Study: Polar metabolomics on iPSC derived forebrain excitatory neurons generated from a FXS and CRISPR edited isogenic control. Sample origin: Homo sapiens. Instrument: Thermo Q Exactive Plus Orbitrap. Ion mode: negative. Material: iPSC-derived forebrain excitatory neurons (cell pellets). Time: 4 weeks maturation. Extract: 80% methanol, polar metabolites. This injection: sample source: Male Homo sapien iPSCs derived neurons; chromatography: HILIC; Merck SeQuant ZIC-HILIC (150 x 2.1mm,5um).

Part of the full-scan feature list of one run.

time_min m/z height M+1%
9.35 233.078 1.1e5 -
9.35 99.007 9.3e4 -
9.35 258.038 9.0e4 4
9.35 174.946 5.5e4 -
9.35 83.013 4.9e4 -
9.35 189.041 4.5e4 -
9.35 628.057 4.0e4 20
9.35 90.932 3.8e4 -
9.35 102.018 3.7e4 -
9.35 213.185 3.6e4 -
9.35 115.014 3.5e4 -
9.35 280.104 3.3e4 -
9.38 111.008 1.2e5 -
9.38 74.992 9.8e4 -
9.38 165.040 7.7e4 -
9.38 165.091 6.2e4 -
9.38 308.099 5.0e4 25
9.40 229.083 8.8e4 17
9.40 94.037 3.9e4 -
9.40 139.006 3.2e4 -
9.42 116.927 1.0e5 -
9.42 173.008 6.8e4 -
9.45 90.970 2.3e5 -
9.45 100.984 8.2e4 -
9.45 162.959 7.0e4 -
9.45 221.154 4.7e4 8
9.45 135.970 4.6e4 -
9.45 118.950 3.2e4 -
9.47 172.957 2.3e5 -
9.47 154.946 9.7e4 -
9.47 74.992 9.5e4 -
9.47 167.107 4.0e4 -
9.47 228.932 3.9e4 -
9.47 149.035 3.9e4 -
9.50 169.097 2.0e5 -
9.50 135.030 7.0e4 -
9.50 156.942 5.3e4 -
9.50 194.905 4.9e4 -
9.50 278.013 4.8e4 -
9.50 227.992 4.4e4 -
9.50 211.097 4.0e4 -
9.50 160.024 3.8e4 -
9.50 77.968 3.6e4 -
9.52 193.024 5.6e4 -
9.52 167.057 3.2e4 -
9.53 409.060 8.5e4 -
9.55 145.013 1.6e5 -
9.55 321.094 1.3e5 -
9.55 323.078 6.1e4 -
9.55 161.993 5.6e4 -
9.55 201.986 5.3e4 -
9.55 374.987 4.2e4 -
9.55 132.867 4.1e4 -
9.55 241.960 3.6e4 -
9.55 295.967 3.5e4 -
9.55 356.037 1.4e5 10
9.57 72.992 1.4e5 -
9.57 217.989 9.7e4 -
9.57 157.013 9.1e4 -
9.57 275.125 7.4e4 6
9.57 186.040 5.3e4 -
9.57 466.015 4.1e4 -
9.57 181.051 3.7e4 -
9.57 297.009 3.7e4 -
9.57 351.100 3.3e4 -
9.57 303.013 2.3e5 -
9.59 85.028 2.3e5 -
9.59 163.024 1.4e5 -
9.59 117.020 9.6e4 -
9.59 103.998 6.5e4 -
9.59 444.032 6.3e4 -
9.59 334.055 4.5e4 -
9.59 147.055 4.5e4 -
9.59 340.998 4.5e4 -
9.59 117.045 4.1e4 -
9.60 422.972 3.4e4 -
9.62 387.078 2.2e5 14
9.62 167.996 1.0e5 -
9.62 400.990 7.8e4 -
9.62 209.030 5.7e4 -
9.62 95.013 5.5e4 -
9.62 219.088 4.6e4 -
9.62 119.035 3.3e4 -
9.62 141.019 3.2e4 -
9.62 259.095 3.2e4 -
9.62 149.071 3.1e4 -
9.62 394.068 2.0e5 -
9.62 259.971 1.8e5 -
9.62 312.995 4.6e4 -
9.62 297.956 4.2e4 -
9.64 314.958 1.1e5 -
9.64 259.013 6.8e4 -
9.64 261.029 6.6e4 -
9.64 411.024 6.4e4 -
9.64 332.969 3.3e4 -
9.65 229.012 1.1e5 -
9.65 357.948 9.8e4 -
9.65 298.998 9.7e4 -
9.65 377.922 3.2e4 -
9.67 96.958 1.2e5 -
9.67 167.001 8.8e4 -
9.67 169.051 8.1e4 -
9.67 335.966 5.6e4 -
9.67 96.962 4.9e4 -
9.67 144.066 4.6e4 -
9.67 126.030 4.6e4 -
9.67 149.035 4.4e4 -
9.67 79.029 4.4e4 -
9.67 201.089 4.0e4 -
9.67 455.925 3.9e4 -
9.67 220.084 3.8e4 -
9.69 219.978 1.3e5 -
9.69 194.996 5.4e4 -
9.69 672.939 4.2e4 -
9.69 421.066 3.8e4 -
9.71 96.959 1.6e5 -
9.71 185.154 5.4e4 -
9.71 98.966 3.5e4 -
9.74 211.073 1.3e5 -
9.74 457.889 1.0e5 -
9.74 194.953 9.4e4 -
9.74 176.942 8.7e4 -
9.74 433.943 6.4e4 -
9.74 280.036 6.3e4 -
9.74 224.057 4.7e4 -
9.74 106.980 4.4e4 -
9.74 266.116 4.2e4 -
9.74 218.068 3.9e4 -
9.74 240.100 3.6e4 -
9.74 115.050 3.5e4 -
9.74 250.085 3.3e4 -
9.74 531.920 5.3e4 -
9.76 152.001 9.3e4 -
9.76 294.928 4.7e4 -
9.77 356.999 6.2e4 -
9.79 80.962 2.3e5 -
9.79 333.060 2.3e5 22
9.79 78.951 1.1e5 -
9.79 182.996 1.1e5 -
9.79 152.926 9.5e4 -
9.79 133.065 9.2e4 -
9.79 78.965 8.9e4 -
9.79 136.949 7.9e4 -
9.79 79.962 6.4e4 -
9.79 298.859 5.8e4 -
9.79 180.033 5.1e4 -
9.81 96.938 1.6e5 -
9.81 78.935 9.7e4 -
9.81 221.060 8.8e4 -
9.81 78.965 7.2e4 -
9.81 586.855 6.6e4 -
9.81 416.851 5.8e4 -
9.83 96.959 2.4e5 -
9.83 75.007 2.4e5 -
9.83 117.020 1.8e5 -
9.83 94.003 1.6e5 -
9.83 71.012 1.5e5 -
9.83 96.999 1.5e5 -
9.83 164.046 1.5e5 -
9.83 111.055 1.3e5 -
9.83 191.057 1.1e5 -
9.83 316.869 1.1e5 -
9.83 118.950 1.0e5 -
9.83 97.972 1.0e5 -
9.83 78.980 8.6e4 -
9.83 151.062 8.5e4 -
9.83 176.082 7.6e4 -
9.83 104.024 7.4e4 -
9.83 172.070 7.1e4 -
9.83 176.057 6.5e4 -
9.83 185.046 6.0e4 -
9.83 217.073 6.0e4 -
9.83 212.057 5.9e4 -
9.83 72.008 5.0e4 -
9.83 158.054 4.3e4 -
9.83 94.040 4.1e4 -
9.83 281.116 3.9e4 -
9.83 227.068 3.7e4 -
9.86 194.937 1.5e5 -
9.86 436.828 1.1e5 -
9.86 308.058 8.7e4 -
9.86 147.030 7.8e4 -
9.86 125.023 7.4e4 -
9.86 143.035 6.3e4 -
9.86 118.003 6.0e4 -
9.86 189.003 5.9e4 -
9.86 176.924 5.4e4 -
9.86 108.032 5.4e4 -
9.86 194.858 4.3e4 -
9.86 488.878 1.3e5 -
9.86 317.058 7.0e4 8
9.88 194.939 1.2e5 -
9.91 225.061 1.1e5 -
9.91 398.886 7.5e4 -
9.91 280.068 6.9e4 -
9.91 176.046 6.3e4 -
9.91 277.033 4.7e4 -
9.91 172.051 4.3e4 -
9.91 177.011 3.8e4 -
9.93 137.939 1.2e5 -
9.93 610.800 1.0e5 7
9.93 165.018 9.6e4 -
9.93 168.990 8.1e4 -
9.93 137.046 7.4e4 -
9.93 158.071 6.9e4 -
9.93 177.041 6.1e4 -
9.93 130.929 5.4e4 -
9.93 115.029 5.3e4 -
9.93 215.093 4.5e4 -
9.93 108.044 3.9e4 -
9.93 180.077 3.9e4 -
9.93 220.084 3.5e4 -
9.93 221.104 3.5e4 -
9.93 227.992 3.3e4 -
9.93 129.038 3.2e4 -
9.93 185.118 3.2e4 -
9.95 250.057 8.8e4 -
9.95 99.007 5.8e4 -
9.95 270.216 3.2e4 -
9.98 96.977 7.7e4 -
9.98 151.039 3.4e4 -
10.00 96.938 1.0e5 -
10.00 78.935 6.2e4 -
10.00 289.033 4.9e4 -
10.01 412.870 9.8e4 -
10.03 118.050 2.3e5 -
10.03 412.883 1.9e5 -
10.03 96.960 1.4e5 -
10.03 96.977 6.1e4 -
10.03 74.992 5.7e4 -
10.05 526.824 5.1e4 -
10.05 149.008 4.6e4 -
10.08 560.141 5.9e4 27
10.08 534.805 5.6e4 -
10.08 297.153 5.4e4 -
10.08 335.879 3.5e4 -
10.08 91.039 3.3e4 -
10.08 151.075 3.3e4 -
10.10 115.075 1.7e5 -
10.10 196.012 8.4e4 -
10.10 510.861 4.7e4 -
10.12 421.066 8.2e4 14
10.12 339.200 7.0e4 -
10.12 258.978 6.1e4 -
10.12 361.089 5.1e4 25
10.12 263.475 3.8e4 -
10.12 319.044 3.7e4 -
10.12 194.900 3.4e4 -
10.12 391.967 3.4e4 -
10.15 325.184 1.1e5 23
10.15 207.014 1.1e5 -
10.15 197.894 5.1e4 -
10.15 527.958 4.7e4 28
10.15 428.847 4.6e4 -
10.15 437.177 3.6e4 21
10.15 356.955 3.8e4 -
10.17 506.992 7.8e4 28
10.17 265.148 6.3e4 10
10.17 135.970 4.4e4 -
10.20 196.062 1.2e5 -
10.20 176.057 5.4e4 -
10.20 217.073 5.0e4 -
10.20 172.070 4.3e4 -
10.20 176.929 3.8e4 -
10.20 158.126 3.6e4 -
10.22 396.054 2.6e5 14
10.22 170.996 2.3e5 -
10.22 311.169 1.3e5 22
10.22 96.965 1.3e5 -
10.22 117.020 9.1e4 -
10.22 158.071 8.4e4 -
10.22 142.040 7.3e4 -
10.22 176.046 6.9e4 -
10.22 139.006 6.4e4 -
10.22 185.046 6.3e4 -
10.22 189.051 5.8e4 -
10.22 423.162 5.7e4 -
10.22 172.051 5.3e4 -
10.22 306.077 5.0e4 -
10.22 409.146 4.8e4 -
10.22 117.045 4.8e4 -
10.22 144.019 3.9e4 -
10.22 218.068 3.9e4 -
10.22 115.029 3.8e4 -
10.22 192.066 3.7e4 -
10.22 119.043 3.7e4 -
10.22 201.089 3.7e4 -
10.22 149.054 3.5e4 -
10.22 108.032 3.4e4 -
10.22 133.991 3.2e4 -
10.23 317.099 6.6e4 10
10.25 272.089 1.5e5 9
10.25 462.060 1.5e5 17
10.25 158.035 8.1e4 -
10.25 205.073 6.4e4 -
10.25 386.064 5.8e4 12
10.25 188.093 4.6e4 -
10.25 126.055 4.4e4 -
10.25 181.051 4.1e4 -
10.25 215.093 3.9e4 -
10.25 212.057 3.9e4 -
10.25 195.067 3.2e4 -
10.25 484.042 4.2e4 16
10.27 96.972 1.0e5 -
10.27 111.008 3.8e4 -
10.27 94.971 3.8e4 -
10.27 582.019 3.6e4 19
10.29 74.992 6.5e4 -
10.29 104.024 4.4e4 -
10.29 123.030 3.7e4 -
10.32 241.012 1.4e5 4
10.32 132.029 4.6e4 -
10.32 179.019 3.9e4 -
10.32 338.989 3.6e4 -
10.34 96.008 2.0e5 -
10.34 156.056 1.0e5 -
10.34 143.035 7.7e4 -
10.34 148.062 5.8e4 -
10.34 103.998 5.0e4 -
10.34 203.057 4.9e4 -
10.34 147.055 4.2e4 -
10.34 122.071 4.0e4 -
10.34 137.046 3.9e4 -
10.34 222.078 3.8e4 -
10.34 180.077 3.7e4 -
10.34 271.095 3.4e4 -
10.34 231.088 3.4e4 -
10.34 218.104 3.2e4 -
10.37 178.883 1.1e5 -
10.37 545.103 6.1e4 -
10.37 357.000 4.0e4 -
10.37 303.107 3.7e4 -
10.37 259.022 1.9e5 -
10.39 72.008 4.6e4 -
10.40 226.035 7.4e4 -
10.40 601.244 3.3e4 -
10.42 146.045 2.7e5 -
10.42 117.019 8.7e4 -
10.42 108.038 8.2e4 -
10.42 615.260 8.3e4 39
10.42 425.081 6.0e4 -
10.44 151.037 1.3e5 -
10.44 521.021 1.1e5 15
10.44 286.070 4.3e4 -
10.44 75.771 4.3e4 -
10.44 156.066 3.9e4 -
10.44 618.998 3.8e4 -
10.44 540.994 3.7e4 -
10.44 423.043 1.8e5 17
10.44 643.292 5.1e4 -
10.44 563.113 3.5e4 -
10.46 325.065 1.3e5 17
10.46 607.175 8.3e4 22
10.46 461.028 8.0e4 20
10.46 629.276 7.9e4 -
10.46 489.077 5.8e4 25
10.46 499.038 4.4e4 -
10.47 287.078 1.2e5 -
10.47 543.003 4.8e4 -
10.47 569.239 3.4e4 28
10.49 108.019 2.8e5 -
10.49 93.008 2.8e5 -
10.49 121.040 2.7e5 -
10.49 160.051 2.2e5 -
10.49 173.046 2.0e5 -
10.49 210.078 1.7e5 -
10.49 116.024 1.7e5 -
10.49 201.078 1.5e5 -
10.49 443.017 1.5e5 17
10.49 164.046 1.3e5 -
10.49 150.030 1.3e5 -
10.49 117.020 1.2e5 -
10.49 225.089 1.2e5 -
10.49 147.030 1.1e5 -
10.49 303.102 1.0e5 -
10.49 134.071 1.0e5 -
10.49 241.084 9.1e4 -
10.49 143.035 8.8e4 -
10.49 159.030 8.7e4 -
10.49 169.051 8.5e4 -
10.49 164.082 8.4e4 -
10.49 205.073 8.3e4 -
10.49 172.051 7.8e4 -
10.49 182.046 7.6e4 -
10.49 176.057 7.5e4 -
10.49 132.019 7.1e4 -
10.49 223.073 6.6e4 -
10.49 185.046 6.4e4 -
10.49 243.100 6.2e4 -
10.49 96.965 6.1e4 -
10.49 149.035 6.1e4 -
10.49 162.030 6.0e4 -
10.49 118.004 6.0e4 -
10.49 177.041 5.9e4 -
10.49 203.057 5.8e4 -
10.49 115.029 5.7e4 -
10.49 176.082 5.7e4 -
10.49 151.062 5.5e4 -
10.49 79.029 5.4e4 -
10.49 104.024 5.3e4 -
